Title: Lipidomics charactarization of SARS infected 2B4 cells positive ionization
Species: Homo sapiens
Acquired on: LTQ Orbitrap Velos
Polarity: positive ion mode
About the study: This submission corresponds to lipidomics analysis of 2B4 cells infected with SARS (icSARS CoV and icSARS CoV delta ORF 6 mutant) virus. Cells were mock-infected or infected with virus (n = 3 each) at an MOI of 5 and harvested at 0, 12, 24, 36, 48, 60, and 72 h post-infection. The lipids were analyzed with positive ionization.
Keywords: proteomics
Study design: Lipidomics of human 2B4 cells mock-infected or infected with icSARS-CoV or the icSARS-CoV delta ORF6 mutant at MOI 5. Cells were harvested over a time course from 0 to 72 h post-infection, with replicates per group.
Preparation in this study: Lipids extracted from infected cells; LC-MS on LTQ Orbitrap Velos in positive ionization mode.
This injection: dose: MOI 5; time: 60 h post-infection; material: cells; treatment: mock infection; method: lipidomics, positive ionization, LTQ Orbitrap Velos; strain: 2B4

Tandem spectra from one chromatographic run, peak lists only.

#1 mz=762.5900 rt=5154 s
m/z  norm. int.
753.9640  15
745.9841  34
744.8482  30
719.6334  63
694.6951  16
638.7202  24
621.5879  55
607.5037  13
578.5006  20
577.5428  284
534.7789  15
522.5865  25
506.4628  28
497.4272  22
476.2912  22
475.2653  14
385.3354  17
378.3137  47
341.3390  14
186.0731  118
184.9958  319
184.0102  999

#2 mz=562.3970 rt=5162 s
m/z  norm. int.
546.2892  220
545.5312  454
544.5536  999
532.6838  161
519.2411  116
518.3120  196
516.9480  152
503.5040  163
490.1762  161
488.3734  258
486.5033  263
475.1419  178
421.4865  195
418.2980  191
363.3260  190
340.3922  161
311.3152  174
283.2731  122
280.2551  246
275.2564  150
265.1671  265
193.1497  153

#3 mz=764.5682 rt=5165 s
m/z  norm. int.
747.6245  91
746.3405  101
736.4979  84
721.5807  49
719.0849  59
710.2693  52
705.5575  113
704.5477  89
681.2748  54
624.3071  71
623.6104  999
607.4747  55
579.6522  110
547.7003  68
524.5809  78
521.5189  195
493.5964  62
476.5449  45
397.1959  72
387.4089  93
378.3458  93
184.0699  113

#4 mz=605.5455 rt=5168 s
m/z  norm. int.
605.5527  999
587.5330  20
549.6410  19
532.6235  13
531.5377  97
341.3370  40
323.3241  34
321.2682  82
303.2921  15
293.3257  14
268.2592  11
267.3047  190
266.2621  55
265.1987  360
249.2393  35
247.1615  57
193.2051  22
165.0713  24
151.0901  17
149.1092  20
137.0666  28
135.1665  27

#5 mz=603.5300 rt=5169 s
m/z  norm. int.
603.5389  999
586.4919  39
585.4568  38
529.5872  62
519.3677  19
347.3631  24
341.2521  188
339.3311  31
323.2091  32
322.3039  16
321.2444  117
319.2329  96
303.3097  19
267.2413  20
266.2267  17
265.2041  472
247.1708  107
237.1891  18
165.0598  18
163.1324  31
151.0910  22
135.1638  28

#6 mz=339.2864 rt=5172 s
m/z  norm. int.
339.2896  519
322.3448  708
304.3404  268
303.2925  131
297.1705  94
283.2677  67
266.2809  78
265.1752  999
248.2104  101
247.2280  813
194.1364  69
177.1997  120
167.1542  68
163.1351  105
153.1960  72
149.0861  198
137.0946  82
125.1245  129
123.1102  69
121.1319  192
99.0984  77
95.1311  214

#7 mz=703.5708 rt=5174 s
m/z  norm. int.
695.4940  41
686.7094  25
685.6052  149
625.8328  16
605.5765  31
541.5535  19
365.3240  98
364.3496  101
340.3201  29
339.3354  13
184.0307  999

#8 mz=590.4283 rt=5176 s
m/z  norm. int.
581.1944  27
573.4135  999
572.5137  154
554.5071  41
547.5929  24
545.3261  34
537.4301  22
530.7976  59
503.4710  58
485.4110  21
447.2884  72
445.5174  31
361.4118  25
351.3737  48
330.2540  28
306.1319  29
303.1296  46
291.1759  30
254.0875  25
253.0867  24
233.1784  25
132.1109  26

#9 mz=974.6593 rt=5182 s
m/z  norm. int.
915.7293  254
857.6539  259
843.6007  999
822.6382  363
806.7703  178
703.7584  249
697.2139  439
689.8539  201
655.9673  858
632.9252  92
629.8558  365
627.6309  469
354.2972  291
303.0275  322

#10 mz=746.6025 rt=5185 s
m/z  norm. int.
734.9534  16
730.9663  12
729.6362  60
728.5583  19
704.5612  49
703.5676  125
686.6593  12
635.8300  10
623.5736  29
606.3531  10
605.6411  999
604.6314  14
481.2631  12
434.1968  18
433.2750  12
185.0169  20
184.0341  898

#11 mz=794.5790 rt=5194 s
m/z  norm. int.
777.6904  206
776.8268  61
776.0963  49
751.3102  47
735.6445  509
653.5620  999
614.6815  62
551.5364  238
549.5931  311
537.4965  135
535.6468  132
523.4443  645
522.4553  81
521.5033  359
509.5580  91
495.5223  203
464.3866  68
463.2862  50
459.3292  175
457.3043  107
438.2843  49
184.0134  579

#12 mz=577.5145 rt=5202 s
m/z  norm. int.
569.5784  71
568.9512  90
521.6070  66
503.5532  157
323.3667  45
321.3009  299
313.3225  88
303.3261  54
297.2040  35
267.2318  45
265.2170  999
251.3164  35
247.2209  197
239.1781  599
237.1670  66
221.1247  41
219.2549  34
165.1721  71
151.1219  70
149.1049  35
137.0788  62
135.1019  64

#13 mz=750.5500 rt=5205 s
m/z  norm. int.
741.8774  55
732.6085  313
723.4482  31
707.7111  86
645.5802  37
630.7329  38
627.5254  42
626.5873  121
609.6465  147
510.1831  60
507.4449  34
493.6561  69
392.3599  599
391.0410  39
390.2435  807
387.3127  482
365.2538  115
364.2193  999
361.2923  123
359.2870  164
266.2744  40
184.0459  41

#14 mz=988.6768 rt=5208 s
m/z  norm. int.
972.0625  223
925.7745  40
903.6873  999
886.7006  55
858.0358  60
857.3771  102
851.7458  208
808.6331  90
787.5593  71
706.0798  150
689.3240  255
687.9142  104
651.8597  65

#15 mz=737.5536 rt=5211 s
m/z  norm. int.
721.6115  105
720.5301  84
719.6339  89
665.4769  71
663.5188  104
639.3150  71
625.6555  110
615.4988  60
614.6363  73
601.6281  154
591.6729  103
590.5153  93
583.3308  213
475.3977  80
357.1848  76
319.2991  69
302.2800  105
301.1529  59
263.2973  999
185.0770  66
177.1318  79
175.1846  61

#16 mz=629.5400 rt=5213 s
m/z  norm. int.
612.5777  42
611.5869  23
555.4945  22
346.3145  28
345.2580  297
343.2983  188
342.3185  309
341.2903  999
327.2815  19
289.2826  59
271.2502  84
270.2516  24
267.3340  62
227.1655  22
205.2573  24
203.1676  19
201.1497  30
189.1518  27
187.1513  25
175.0804  35
173.1205  34
163.1727  52

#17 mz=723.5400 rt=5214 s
m/z  norm. int.
715.6502  35
707.3918  66
706.5615  163
705.7657  111
681.3398  89
665.0859  28
664.3967  104
663.6010  32
661.5368  29
632.2802  52
625.6687  83
608.4153  31
603.1751  39
600.6837  32
599.5679  999
598.5292  38
597.4891  39
577.6381  44
365.3748  115
364.2581  53
249.1454  54
177.0880  29

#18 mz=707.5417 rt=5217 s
m/z  norm. int.
690.5271  69
689.6411  117
675.3306  57
665.7070  70
663.9470  37
648.2617  35
647.4095  43
592.4773  136
583.7091  39
580.4466  60
559.4350  42
500.4235  32
488.2932  130
469.5107  87
466.3680  28
420.4263  73
303.3346  70
291.3020  26
266.3347  66
190.0994  29
185.0270  171
184.0343  999

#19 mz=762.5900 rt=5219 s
m/z  norm. int.
744.7239  70
719.5197  19
704.5558  38
685.4508  24
639.7626  16
627.2399  24
622.5436  14
621.8014  38
577.6017  276
533.7617  13
504.2542  13
497.7355  22
490.7041  13
478.4645  14
475.3694  17
385.2899  17
378.3240  66
371.1497  15
355.4348  13
186.0515  127
185.0566  232
184.0175  999

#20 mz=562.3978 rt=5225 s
m/z  norm. int.
545.3690  999
544.4885  847
543.8804  658
526.5884  214
520.7430  80
517.3524  216
516.4601  102
512.3577  332
503.1395  127
502.3629  103
493.9357  115
475.5532  107
432.4934  84
385.2832  91
363.1379  112
361.2347  87
324.3416  86
281.2474  225
249.8098  357
239.0228  100
209.2416  132
167.1065  255

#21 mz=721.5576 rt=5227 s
m/z  norm. int.
705.3532  31
704.5170  195
703.7291  177
686.8047  92
683.9518  31
665.1182  106
664.3426  42
661.3849  92
623.6400  54
606.3280  761
597.5012  297
596.4353  59
595.4138  999
585.4081  36
580.8161  97
529.3514  39
509.2729  32
469.2010  140
273.2621  61
219.2515  42
185.1890  306
184.0237  734

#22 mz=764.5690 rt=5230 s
m/z  norm. int.
747.5048  158
746.6312  269
711.6169  79
705.6548  321
704.5800  117
679.3854  70
669.3835  77
642.1324  77
628.6658  85
627.7495  84
623.6229  999
521.5516  83
493.4885  142
479.3616  61
467.4425  52
450.4710  57
437.3569  55
406.3992  58
380.8001  51
378.2907  169
186.1367  62
184.1106  247

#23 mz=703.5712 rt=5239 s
m/z  norm. int.
695.0736  56
685.5599  137
651.0910  12
643.6539  11
605.5756  12
541.6539  12
463.2695  18
365.3117  97
364.2924  100
339.3398  33
184.0226  999

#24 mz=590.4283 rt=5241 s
m/z  norm. int.
582.5253  78
574.2051  54
573.5070  999
572.5568  102
534.3281  23
531.7540  47
530.3555  99
527.1634  41
487.4374  23
444.8544  37
351.3979  32
323.3140  50
278.0985  29
265.1106  70
259.2456  45
255.2917  25
252.2890  41
251.2402  49
239.1198  29
235.0323  28
234.1740  48
233.1679  34

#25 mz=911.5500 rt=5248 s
m/z  norm. int.
893.9363  27
833.5414  12
808.6034  12
669.6083  56
653.4429  12
652.6710  11
651.5517  999
650.6131  102
649.5696  61
629.6434  199
628.6449  24
627.3482  21
625.8123  20
603.3923  18
592.6335  19
465.3792  12
341.4185  11
287.0379  15
284.0454  18
282.9545  303

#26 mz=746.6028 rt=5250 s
m/z  norm. int.
729.4507  14
728.4740  22
710.7909  16
704.6174  22
703.6552  104
623.6471  20
606.4880  25
605.6633  780
604.5705  10
551.5351  11
184.7834  39
184.0241  999

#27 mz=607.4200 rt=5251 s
m/z  norm. int.
599.6300  40
598.7184  55
589.6477  29
588.9879  34
551.3622  999
550.6200  30
533.6726  30
532.6201  52
495.3214  88
444.2127  28
322.3354  67
305.3022  29
268.2861  59
267.2606  128
266.2540  185
265.2344  170
249.2812  26
248.2532  62
247.2862  34
193.2426  26
164.1149  27
137.0878  48

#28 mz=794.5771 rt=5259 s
m/z  norm. int.
783.7053  76
777.5491  378
776.6102  125
736.6287  175
735.5942  713
653.6430  921
622.6214  160
614.8130  181
551.6228  220
549.5156  319
537.6545  167
535.5469  305
524.5383  106
523.4979  999
521.5574  587
509.5161  118
495.5049  176
464.2967  141
459.3042  203
457.3393  394
199.0449  86
184.0382  762

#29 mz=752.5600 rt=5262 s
m/z  norm. int.
735.3858  26
734.5089  199
709.5555  95
708.6990  11
694.5416  11
693.4990  18
692.7280  15
628.6790  14
611.6908  98
569.5407  22
521.5193  14
507.5768  18
484.3043  24
481.5663  24
392.2745  999
390.2383  16
389.3997  70
386.1398  14
365.3900  38
364.2656  151
361.3226  224
357.3546  13

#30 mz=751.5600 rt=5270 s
m/z  norm. int.
734.6050  112
733.6177  762
712.5000  100
709.6367  127
666.4374  110
663.5406  103
653.5981  170
628.5770  220
627.6707  382
610.5256  224
479.5200  145
426.3267  133
393.3474  372
392.2830  305
391.4637  316
390.4115  308
388.3371  402
387.3010  473
365.3637  966
364.2319  999
359.3837  127
277.3162  241

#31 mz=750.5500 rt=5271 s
m/z  norm. int.
733.3725  34
732.5109  344
707.5992  106
689.8084  62
686.2788  32
626.6276  106
609.5883  183
604.6152  25
522.6497  28
493.4811  28
464.3963  24
392.3400  460
390.2586  666
387.3708  477
386.3274  22
366.3333  32
365.2276  76
364.2120  999
361.3105  174
359.2351  59
266.3202  32
184.1538  42

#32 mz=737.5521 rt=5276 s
m/z  norm. int.
721.0179  88
720.3256  104
719.3835  110
709.2696  81
695.6721  137
694.4210  118
688.4637  98
663.5519  251
648.3729  119
613.6680  239
601.7032  211
584.5415  89
509.5506  102
455.2311  99
451.3939  76
439.4659  124
339.3201  107
321.3307  129
263.3200  999
245.2576  94
215.0826  114
184.0937  133

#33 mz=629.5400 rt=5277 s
m/z  norm. int.
612.6386  28
611.7376  33
573.5529  26
555.6162  38
395.3885  25
345.2569  210
343.3053  213
342.2960  366
341.2636  999
339.3972  21
327.2134  37
289.2350  29
271.2459  75
269.2217  24
267.2071  39
205.2188  23
203.0983  24
201.2105  22
189.1958  25
163.1518  30
161.1000  21
145.1365  25

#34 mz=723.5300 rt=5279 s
m/z  norm. int.
706.6944  165
705.5569  126
681.4786  31
665.7534  41
664.5020  139
663.7910  25
662.4542  36
625.6306  162
611.7805  28
600.5557  98
599.5427  999
597.3834  135
577.6353  63
441.1231  31
411.3801  30
365.3276  55
364.3196  129
360.4037  25
357.0520  80
328.3062  48
297.2559  31
269.8282  40

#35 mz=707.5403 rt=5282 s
m/z  norm. int.
699.6732  140
698.5760  96
689.5172  40
664.5377  37
645.5136  72
640.5047  61
603.2477  35
592.6522  78
584.6953  45
583.6397  76
581.4847  150
580.3246  49
566.5565  50
561.4881  52
537.3503  24
507.4393  32
497.5107  52
467.1161  26
185.9941  116
185.0519  117
184.0864  999
166.0499  30

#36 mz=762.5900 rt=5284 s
m/z  norm. int.
745.5605  26
744.6958  64
727.6773  13
720.5689  15
719.4218  36
708.3629  13
654.1886  13
621.5060  41
610.3074  21
601.5925  24
577.5557  395
519.5571  18
508.4041  13
497.5087  22
475.2626  17
385.3503  42
378.3013  54
266.1295  12
186.0421  58
185.0052  288
184.0161  999
166.0273  18

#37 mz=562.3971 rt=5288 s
m/z  norm. int.
553.7557  140
545.3402  419
544.5090  999
540.0244  226
535.6671  114
527.4051  251
526.5972  148
520.5502  190
516.1915  143
478.8800  200
475.1025  150
427.1723  80
426.2056  225
391.3626  67
366.2734  93
344.2400  89
288.3343  205
284.7572  197
277.2807  109
266.3063  155
238.0741  85
235.2695  69

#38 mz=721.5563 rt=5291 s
m/z  norm. int.
704.4858  180
703.6226  98
677.4102  31
661.5832  417
658.8850  39
634.5961  65
632.8000  38
606.4774  641
597.6202  220
596.3353  78
595.4413  999
592.4736  161
581.3645  40
575.4523  69
479.5347  47
470.4935  33
469.2443  135
436.4575  30
339.3984  51
308.2202  44
185.1081  346
184.1111  515

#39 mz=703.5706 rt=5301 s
m/z  norm. int.
695.4567  21
686.5234  40
685.5267  135
605.7328  25
569.3004  12
541.0626  17
463.1973  11
365.2462  64
364.3147  95
340.3367  41
339.3896  14
280.2676  17
184.0279  999

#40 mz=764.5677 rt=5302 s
m/z  norm. int.
747.3289  98
746.1065  94
729.3590  38
721.8240  57
706.7468  43
705.6497  58
641.4644  83
640.7485  84
623.6085  999
605.5856  57
579.5725  76
519.5271  49
493.4064  112
491.7606  47
467.5217  79
455.3174  45
415.3565  40
387.2848  73
378.3307  110
373.2416  73
361.4282  57
184.0704  133

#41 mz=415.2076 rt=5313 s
m/z  norm. int.
406.7768  30
397.4340  60
355.2761  15
329.3470  20
327.0524  33
303.1595  15
297.2709  11
295.0670  280
283.2915  13
279.1469  42
277.1386  59
259.1318  19
247.1615  37
229.1480  15
217.1813  11
211.1617  11
144.9929  11
133.0947  52
126.9967  74
119.0101  999
108.9290  12
91.1251  35

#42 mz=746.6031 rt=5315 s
m/z  norm. int.
729.6345  21
728.6673  57
704.5927  46
703.5315  212
649.6165  34
645.5529  20
623.4242  14
622.5082  18
605.5493  959
603.7581  45
539.3003  10
537.5620  10
506.4056  16
491.4437  11
482.2366  11
481.0734  15
433.4340  16
386.2629  24
384.1644  14
185.9957  25
184.9123  16
184.0165  999

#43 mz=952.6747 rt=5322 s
m/z  norm. int.
936.0042  424
934.9476  492
924.9335  378
870.8177  432
867.5876  999
821.6113  212
754.5108  148
676.5563  149
653.6642  192
652.6742  152
651.6033  404
606.4802  171
605.6438  427
604.6364  158
603.7128  484
587.4377  161
566.6496  111
495.9977  192
404.1816  218
319.1375  172
299.1201  105
295.2599  295

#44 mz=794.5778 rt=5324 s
m/z  norm. int.
777.7673  219
776.5654  169
736.7073  83
735.5244  601
653.6586  999
649.5068  54
648.6236  49
614.5880  64
551.6313  126
549.4417  281
537.6619  144
535.4532  80
523.5528  746
521.4674  417
509.6055  63
495.4958  187
464.2164  67
459.3026  107
457.3170  150
438.2141  64
194.9404  58
183.9787  560

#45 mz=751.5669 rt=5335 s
m/z  norm. int.
734.7814  301
733.8975  297
733.2158  447
730.7388  122
729.3150  89
709.4581  259
708.5549  175
653.7428  97
627.7583  429
610.5853  140
479.3508  101
393.2548  200
392.3712  252
391.2649  526
390.3812  862
388.3893  559
387.3217  169
365.3234  472
364.2578  999
362.3365  204
287.1968  225
233.1832  116

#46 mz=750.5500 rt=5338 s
m/z  norm. int.
732.5610  503
707.7183  55
652.6298  68
627.5953  46
626.6863  163
609.6291  134
560.2051  63
510.3907  100
421.3427  45
392.3694  332
391.1990  90
390.2450  999
387.2991  609
386.3836  43
366.3345  86
365.2882  170
364.2639  944
361.2942  183
360.1435  47
359.2938  138
266.3251  105
184.0386  148

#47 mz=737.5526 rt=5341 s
m/z  norm. int.
720.6555  120
719.8392  199
719.0450  113
695.7534  85
679.4687  75
663.5248  545
650.5102  79
631.1789  71
625.6597  93
613.6421  183
611.4964  179
601.6063  203
591.6697  84
589.4394  73
519.4116  68
475.2983  177
456.5322  131
455.3179  87
303.1650  150
301.3355  137
263.1899  999
179.1926  67

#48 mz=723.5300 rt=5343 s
m/z  norm. int.
706.6245  168
705.6940  226
691.2570  20
687.6201  43
681.5525  40
664.6000  210
625.5790  104
608.5505  32
600.5010  103
599.5756  999
597.3693  75
577.6694  73
483.4420  26
467.3674  43
384.4005  32
365.3157  113
360.3003  23
359.2968  41
329.0084  74
298.7667  41
249.2857  60
223.1047  22

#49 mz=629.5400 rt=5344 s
m/z  norm. int.
612.5203  33
573.6073  25
555.5604  35
347.3496  17
345.2902  220
343.3606  236
342.2869  401
341.3041  999
339.3162  28
327.3515  22
289.2752  75
272.0691  17
271.3003  74
269.1776  19
267.2928  51
247.2219  18
204.1632  19
187.1799  23
175.0900  34
163.0512  28
159.0938  18
145.0460  35

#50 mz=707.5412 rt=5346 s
m/z  norm. int.
690.7450  26
689.6339  243
665.7534  37
647.6771  24
610.0880  50
603.3511  49
596.3528  23
592.4739  93
583.6208  83
581.6190  22
580.3555  42
563.0000  36
523.5883  33
484.3568  28
478.2385  32
455.2386  29
454.3187  24
433.3214  22
395.4610  25
186.1286  45
185.0974  143
184.1103  999

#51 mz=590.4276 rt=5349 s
m/z  norm. int.
581.9654  58
573.3282  999
570.7280  92
554.9107  86
548.7573  32
545.5537  55
534.2792  73
529.8966  67
518.4017  35
503.5153  44
485.8966  70
479.4442  33
447.4195  118
401.2940  30
355.2992  30
323.2390  64
291.2927  77
273.1546  30
263.3266  54
252.1866  39
209.1399  31
165.1445  39

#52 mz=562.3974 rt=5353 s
m/z  norm. int.
553.7144  131
547.4752  64
545.4581  581
544.6378  999
534.5987  44
529.4437  93
519.5034  59
506.1187  46
503.3989  62
477.4925  81
476.2067  47
464.1552  56
461.4474  47
427.1549  68
333.3058  55
327.1793  118
305.3374  83
294.1986  72
280.1892  187
279.3378  75
237.1771  170
221.0460  57

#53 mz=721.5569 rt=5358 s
m/z  norm. int.
704.4324  565
693.7558  46
685.9598  126
677.9288  43
665.4674  42
661.5723  238
623.5332  54
606.5472  433
605.9139  62
597.5169  146
596.6200  51
595.4099  999
583.6436  68
581.4163  75
578.7332  74
529.5994  56
485.5011  40
392.0840  69
339.2820  45
192.1660  44
185.0591  136
184.0627  749

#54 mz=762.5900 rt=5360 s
m/z  norm. int.
747.6757  11
746.9497  12
744.9309  51
704.5896  11
702.4086  11
650.5162  10
621.6976  35
587.1613  14
577.5544  326
564.9578  23
563.7358  12
491.4523  10
480.4120  12
475.4918  12
445.3975  11
378.4074  34
346.3193  11
339.2042  19
295.3605  19
186.1212  46
184.9639  372
184.0116  999

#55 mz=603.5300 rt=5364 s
m/z  norm. int.
603.5356  999
595.4808  26
586.3691  29
585.4177  72
547.5839  48
530.5366  23
529.6245  97
511.7856  28
341.2722  304
339.4190  46
321.3464  160
319.2734  78
313.3250  31
267.2795  30
266.3085  32
265.1893  634
263.2714  65
247.2501  125
245.1648  29
149.1518  21
137.0907  21
135.1320  42

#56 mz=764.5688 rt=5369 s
m/z  norm. int.
747.0693  252
746.2103  85
729.4874  63
721.5801  192
706.5012  63
705.5818  223
704.7440  141
641.5732  66
623.5986  999
614.0643  136
612.7332  67
579.6274  80
547.8613  127
521.6133  105
500.2346  61
493.4839  331
479.1147  121
476.3305  66
463.2946  59
387.3903  269
378.4218  262
184.0379  178

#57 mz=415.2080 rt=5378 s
m/z  norm. int.
406.4661  36
400.0913  15
397.3517  127
395.2599  12
373.1877  13
328.1258  12
327.1892  12
319.2578  16
295.0718  272
279.1885  21
276.7455  10
251.1415  13
247.2033  22
229.1108  10
177.2066  19
151.0249  29
145.0833  13
133.0704  59
127.1061  69
119.0316  999
117.1063  29
97.0427  19

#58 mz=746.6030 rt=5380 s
m/z  norm. int.
729.6567  84
728.8653  18
710.3887  12
704.5929  39
703.4709  139
687.6727  14
661.8122  16
622.4835  19
606.5945  15
605.5782  999
604.6395  25
504.9607  16
496.2794  15
469.4414  15
433.2632  15
339.2752  10
185.0450  13
184.0065  946

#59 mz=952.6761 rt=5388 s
m/z  norm. int.
935.9584  999
892.5594  118
870.5693  331
867.6964  446
822.5881  197
821.6044  244
700.6624  217
692.5892  70
691.0713  102
689.5981  271
681.7897  189
678.6560  134
651.6985  153
633.6426  142
621.5654  119
607.8758  515
605.7373  368
584.3741  215
527.8308  205
470.2610  108
368.2578  128
299.3398  157

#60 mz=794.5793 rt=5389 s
m/z  norm. int.
777.5647  200
776.5787  144
736.7291  78
735.5756  597
653.6801  999
605.6736  78
577.6604  130
549.6300  416
537.5748  111
535.5867  163
523.4958  813
521.5392  306
509.5510  79
507.5871  109
495.4565  307
464.1345  73
463.2991  94
459.3648  350
457.3147  78
437.2985  69
198.9059  70
183.9698  706

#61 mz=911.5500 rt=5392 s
m/z  norm. int.
893.6474  22
826.7175  13
768.6085  14
669.5223  66
653.5368  14
651.5493  999
650.4974  92
649.5324  26
630.6177  17
629.5908  134
628.5909  22
627.4877  33
577.2891  15
509.2416  15
341.1678  17
288.0641  14
283.8170  19
282.9428  380

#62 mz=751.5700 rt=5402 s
m/z  norm. int.
733.6706  999
714.8755  165
708.8399  249
692.3851  268
678.3950  158
664.6354  144
653.6561  172
627.6827  371
612.7313  248
610.5781  581
603.5419  128
480.6722  171
393.3445  227
392.2096  219
391.3741  890
390.3604  625
388.3738  468
387.4527  341
365.3006  768
364.3062  811
362.2247  255
361.2631  181

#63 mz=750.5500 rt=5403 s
m/z  norm. int.
733.4991  59
732.5553  266
707.6056  62
690.5807  37
663.6670  25
626.6025  106
624.6568  20
623.0068  34
609.7168  81
545.2211  23
507.5526  43
501.7251  32
412.7811  29
393.0045  47
392.2421  273
390.3450  515
387.3146  176
385.3992  25
364.2478  999
361.3672  245
359.3373  118
327.2677  25
